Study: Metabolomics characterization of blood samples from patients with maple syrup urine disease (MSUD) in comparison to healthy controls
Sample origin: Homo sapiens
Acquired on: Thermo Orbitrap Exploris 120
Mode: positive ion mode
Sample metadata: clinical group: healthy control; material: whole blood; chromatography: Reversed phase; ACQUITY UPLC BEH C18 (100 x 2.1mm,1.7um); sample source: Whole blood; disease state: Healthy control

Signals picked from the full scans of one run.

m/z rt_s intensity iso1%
331.2479 113 2.1e6 -
358.3680 113 1.8e6 -
428.3734 114 8.1e6 27
450.3215 114 2.7e6 26
353.2299 114 1.7e6 19
110.0202 114 2.1e7 -
158.1540 115 3.8e6 9
89.5069 115 5.6e6 -
286.1438 115 3.0e6 18
110.0202 116 2.1e7 -
460.2695 116 2.4e7 -
110.0202 116 2.2e7 -
98.5122 116 1.2e7 -
432.2382 116 1.1e7 26
387.1932 116 4.4e6 22
432.2503 116 2.0e6 -
548.3176 117 3.6e6 67
415.2116 118 1.5e7 26
461.2730 118 6.7e6 16
524.3713 118 2.1e6 28
473.2647 118 1.7e6 27
453.1676 118 1.1e7 26
437.1936 118 4.5e6 26
110.0203 119 1.9e7 -
89.5069 120 5.6e6 -
195.1016 121 2.6e6 11
468.3086 121 1.6e6 25
98.5122 121 1.3e7 -
110.5219 121 2.3e6 -
89.5069 122 6.6e6 -
109.0226 122 1.6e6 -
369.3516 122 2.4e6 29
110.0202 122 2.5e7 -
154.9903 122 4.4e6 5
98.5122 123 1.3e7 -
141.9587 123 2.3e6 3
111.0204 123 6.8e6 -
112.0181 123 2.8e6 -
110.0202 124 2.5e7 -
182.9851 124 6.7e6 -
502.2931 124 2.7e6 28
74.0965 124 5.7e6 -
544.3401 124 2.2e6 34
111.0204 125 6.2e6 -
102.1279 125 5.1e6 -
520.3400 125 1.3e7 30
74.0965 125 6.4e6 -
542.3220 125 1.7e6 28
98.5122 126 9.4e6 -
102.1279 126 4.8e6 -
110.0202 126 1.4e7 -
102.1279 127 5.1e6 -
74.0965 127 6.3e6 -
102.1279 127 5.1e6 -
110.0202 127 1.3e7 -
399.2506 128 2.9e6 18
101.0712 128 1.5e6 -
74.0965 128 6.9e6 -
102.1279 128 6.0e6 -
124.0871 128 2.6e6 -
144.9822 130 4.1e6 -
74.0965 131 7.0e6 -
102.1279 131 6.3e6 -
102.1280 131 6.3e6 -
81.0449 132 2.8e6 -
102.1279 133 6.6e6 -
88.1123 133 1.6e6 -
74.0965 133 6.9e6 -
102.1279 134 6.9e6 -
80.0496 135 2.7e6 -
682.3637 135 2.2e6 36
88.1123 136 1.6e6 -
74.0965 136 7.3e6 -
518.3219 136 1.6e6 -
496.3400 137 8.3e6 27
80.0496 137 3.0e6 -
102.1279 138 6.8e6 -
110.0202 138 5.6e6 -
74.0965 140 8.2e6 -
110.0202 140 7.1e6 -
182.9851 140 3.7e6 6
111.0204 140 2.2e6 -
98.5122 140 3.1e6 -
512.4160 141 4.0e6 28
556.4421 141 2.5e6 31
468.3896 141 3.7e6 26
144.9822 141 5.1e6 5
80.0496 141 3.4e6 -
424.3634 141 2.4e6 24
380.3371 142 1.6e6 22
74.0965 142 8.3e6 -
110.0202 142 4.3e6 -
101.0712 142 1.8e6 -
130.1592 142 1.7e6 -
202.0777 144 1.7e6 -
74.0965 144 8.1e6 -
782.5697 144 3.1e6 46
102.1280 145 7.0e6 -
124.0871 146 3.3e6 -
74.0965 147 9.0e6 -
570.4579 147 1.9e6 32
124.0871 147 3.2e6 -
202.0777 147 1.7e6 -
526.4316 148 3.4e6 29
80.0496 148 3.8e6 -
438.3790 148 6.2e6 24
482.4053 148 5.5e6 26
124.0871 148 3.3e6 -
422.3841 148 1.9e6 25
130.1591 148 1.7e6 -
466.4103 148 1.6e6 29
81.0449 149 3.6e6 -
394.3527 149 3.6e6 -
443.3344 149 2.1e6 25
101.0712 149 1.8e6 -
378.3578 149 1.7e6 -
74.0965 150 9.2e6 -
256.2635 150 3.6e6 18
703.5755 150 1.7e6 44
102.1279 150 7.6e6 -
74.0965 151 9.5e6 -
124.0871 151 3.3e6 -
101.0712 151 1.8e6 -
202.0777 152 1.7e6 -
202.0777 154 1.7e6 -
124.0871 154 3.3e6 -
81.0449 155 3.4e6 -
74.0965 156 9.5e6 -
102.1279 156 8.3e6 -
81.0449 157 3.3e6 -
130.1592 157 1.6e6 -
101.0712 157 1.6e6 -
80.0496 157 3.7e6 -
124.0871 157 3.2e6 -
408.3684 157 1.9e6 24
74.0965 157 1.1e7 -
81.0449 157 3.4e6 -
144.9822 158 3.2e6 -
88.1123 158 1.8e6 -
202.0777 158 1.6e6 -
74.0965 158 1.0e7 -
81.0449 159 3.5e6 -
74.0965 160 1.1e7 -
74.0965 161 1.1e7 -
202.0777 161 1.7e6 -
758.5699 162 8.5e6 45
780.5520 162 2.5e6 -
74.0965 162 1.1e7 -
102.1279 163 8.4e6 -
760.5854 163 3.5e6 45
786.6015 163 1.8e6 -
74.0965 164 1.1e7 -
124.0871 164 3.2e6 -
102.1279 165 8.6e6 -
81.0449 165 3.2e6 -
202.0777 165 1.7e6 -
74.0965 166 1.1e7 -
81.0449 166 3.0e6 -
102.1279 166 8.4e6 -
80.0496 166 3.3e6 -
81.0449 167 4.0e6 -
124.0871 167 3.4e6 -
74.0965 168 1.2e7 -
102.1280 168 8.1e6 -
202.0777 168 1.6e6 -
102.1279 169 8.8e6 -
88.1123 169 1.6e6 -
202.0777 170 1.7e6 -
144.9822 170 2.8e6 -
74.0965 170 1.2e7 -
81.0449 170 3.2e6 -
74.0965 172 1.1e7 -
124.0871 173 3.3e6 -
80.0496 173 3.0e6 -
74.0965 173 1.3e7 -
102.1279 173 9.0e6 -
144.9822 173 2.8e6 -
88.1123 173 1.6e6 -
74.0965 174 1.3e7 -
81.0449 174 3.4e6 -
202.0777 174 1.6e6 -
102.1279 174 8.8e6 -
74.0965 176 1.2e7 -
81.0449 176 3.2e6 -
124.0871 176 3.2e6 -
81.0449 177 3.2e6 -
74.0965 177 1.2e7 -
88.1123 177 1.6e6 -
80.0496 178 2.6e6 -
88.1123 178 1.6e6 -
74.0965 178 1.3e7 -
202.0777 178 1.6e6 -
74.0965 180 1.3e7 -
81.0449 180 3.1e6 -
74.0965 181 1.3e7 -
74.0965 182 1.4e7 -
102.1279 182 9.0e6 -
124.0871 182 3.3e6 -
102.1280 183 8.8e6 -
88.1123 183 1.6e6 -
74.0965 184 1.4e7 -
81.0449 184 3.1e6 -
74.0965 184 1.4e7 -
102.1279 184 9.2e6 -
74.0965 185 1.4e7 -
202.0777 186 1.6e6 -
74.0965 187 1.4e7 -
144.9822 187 3.1e6 -
74.0965 187 1.5e7 -
81.0449 188 4.6e6 -
124.0871 188 3.6e6 -
74.0965 188 1.4e7 -
130.1591 188 1.7e6 -
88.1123 188 1.9e6 -
146.9804 188 1.6e6 -
74.0965 189 1.4e7 -
338.3418 189 9.9e6 25
202.0777 189 1.7e6 -
102.1279 189 9.8e6 -
74.0965 190 1.4e7 -
102.1279 191 9.6e6 -
124.0871 191 3.3e6 -
102.1280 192 9.4e6 -
80.0496 192 2.3e6 -
88.1123 192 1.9e6 5
74.0965 192 1.5e7 -
81.0449 193 3.5e6 -
124.0870 193 3.2e6 -
102.1279 194 9.0e6 -
81.0449 194 3.2e6 -
74.0965 195 1.3e7 -
202.0777 195 1.6e6 -
74.0965 196 1.4e7 -
101.0712 196 1.5e6 -
81.0449 196 3.2e6 -
74.0965 197 1.3e7 -
144.9822 197 2.5e6 -
74.0965 198 1.5e7 -
88.1123 198 1.6e6 -
80.0496 198 2.4e6 -
202.0777 198 1.7e6 -
74.0965 200 1.9e7 -
101.0712 200 2.0e6 -
81.0449 201 2.7e6 -
74.0965 201 2.0e7 -
74.0965 201 2.7e7 -
102.1279 202 1.5e7 -
202.0777 202 1.6e6 -
74.0965 202 3.0e7 -
74.0965 202 3.3e7 4
101.0712 202 2.9e6 -
88.1123 202 2.0e6 -
81.0449 203 3.0e6 -
102.1279 203 1.7e7 -
74.0965 203 3.2e7 4
202.0777 203 1.7e6 -
74.0965 204 3.3e7 -
202.0777 205 1.7e6 -
74.0965 206 2.0e7 -
102.1279 206 1.8e7 7
130.1591 206 1.9e6 -
202.0777 206 1.6e6 -
144.9822 206 4.4e6 -
101.0712 206 3.3e6 4
171.1856 207 3.0e6 10
124.0871 207 4.4e6 -
81.0449 208 4.2e6 -
101.0712 208 3.3e6 -
146.9804 208 2.3e6 -
90.9768 208 1.5e6 -
144.9822 208 4.7e6 -
124.0871 208 4.4e6 -
90.9768 209 1.8e6 -
101.0712 210 3.0e6 -
74.0965 210 1.1e7 -
74.0965 210 1.3e7 -
171.1856 211 2.7e6 -
74.0965 211 1.2e7 -
102.1280 211 1.0e7 -
247.1666 211 2.6e6 -
90.9768 211 2.1e6 -
169.1699 212 2.1e6 12
90.9768 212 2.4e6 -
74.0965 212 1.2e7 -
124.0871 212 4.0e6 -
80.0496 215 2.4e6 -
226.9515 216 5.1e6 3
80.0496 217 1.5e7 3
758.5699 217 2.8e7 46
524.3713 217 2.0e7 29
703.5754 217 1.8e7 43
760.5852 217 1.5e7 44
496.3400 217 1.3e7 27
782.5693 217 9.2e6 48
786.6014 217 8.2e6 48
780.5521 217 6.4e6 52
546.3534 217 6.0e6 26
784.5862 217 5.4e6 45
701.5598 217 5.3e6 43
675.5441 217 4.7e6 37
454.2930 217 4.3e6 21
480.3086 217 3.6e6 25
725.5575 217 3.5e6 42
810.6017 217 3.1e6 53
732.5545 217 2.4e6 37
522.3557 217 2.2e6 26
482.3243 217 2.2e6 23
806.5697 217 2.0e6 44
689.5597 217 1.9e6 37
118.0864 217 1.8e6 -
729.5911 217 1.8e6 48
716.5232 217 1.8e6 39
830.5519 217 1.8e6 41
718.5392 217 1.7e6 45
790.5584 217 1.7e6 41
774.5649 217 1.7e6 54
740.5227 217 1.6e6 52
811.6693 217 1.6e6 53
518.3220 218 4.0e6 25
202.0777 218 1.7e6 -
526.3142 218 6.2e6 26
145.1700 218 4.8e6 8
100.1123 218 1.5e6 -
223.9884 218 2.3e6 -
117.1388 218 1.9e6 -
89.5069 218 6.8e6 -
73.5318 219 2.4e6 -
151.0353 219 2.2e6 10
111.0204 219 1.0e8 0
112.0181 219 4.1e7 -
102.0340 219 4.1e7 -
110.0203 219 3.5e7 1
98.5123 219 2.0e7 -
184.9855 219 1.7e7 5
94.0453 219 1.7e7 -
131.5336 219 1.3e7 -
90.5071 219 1.0e7 -
182.9852 219 9.3e6 4
111.5221 219 9.1e6 -
82.5372 219 8.0e6 -
100.5102 219 7.8e6 -
139.9880 219 7.7e6 4
154.9903 219 7.1e6 3
207.0175 219 5.9e6 8
132.5313 219 5.1e6 -
112.5197 219 3.8e6 -
91.5047 219 3.7e6 -
141.9587 219 3.5e6 -
110.5220 219 2.9e6 -
165.9910 219 2.3e6 -
95.0441 219 2.1e6 -
109.0226 219 1.8e6 -
112.5183 219 1.7e6 -
140.9958 219 1.6e6 -
90.5260 219 2.3e7 -
81.5207 219 1.3e7 -
167.0128 219 7.5e6 5
122.5473 219 7.5e6 -
125.9864 219 5.5e6 4
102.5357 219 3.5e6 -
113.9638 219 3.3e6 -
115.9643 219 1.9e6 -
143.9969 219 1.7e6 -
130.5218 219 1.6e6 -
102.0341 220 4.4e7 -
99.5125 220 1.9e7 -
99.5313 220 2.6e6 -
109.5218 220 4.2e6 -
98.0138 220 2.9e6 -
110.0203 220 2.3e7 -
102.0341 224 1.0e7 -
90.5260 224 6.0e6 -
98.5122 224 5.7e6 -
112.0183 224 4.6e6 -
102.0341 225 9.0e6 -
81.5207 225 2.5e6 -
111.0204 227 9.2e6 -
90.5260 227 5.2e6 -
102.0341 228 7.1e6 -
111.0205 228 7.7e6 -
112.0184 228 3.2e6 -
111.5194 230 2.1e6 -
110.0203 231 4.2e6 -
102.0341 232 5.8e6 -
111.0204 232 6.1e6 -
98.5122 232 3.9e6 -
346.0094 233 3.5e6 -
90.5260 233 5.2e6 -
90.5260 235 5.1e6 -
110.0202 235 3.0e6 -
81.5206 236 1.8e6 -
90.5260 237 5.0e6 -
102.0341 237 4.6e6 -
111.0204 237 4.5e6 -
98.5123 238 2.8e6 -
111.0205 238 3.8e6 -
111.0204 239 3.5e6 -
81.5207 239 1.8e6 -
99.5125 240 1.8e6 -
102.0341 241 3.4e6 -
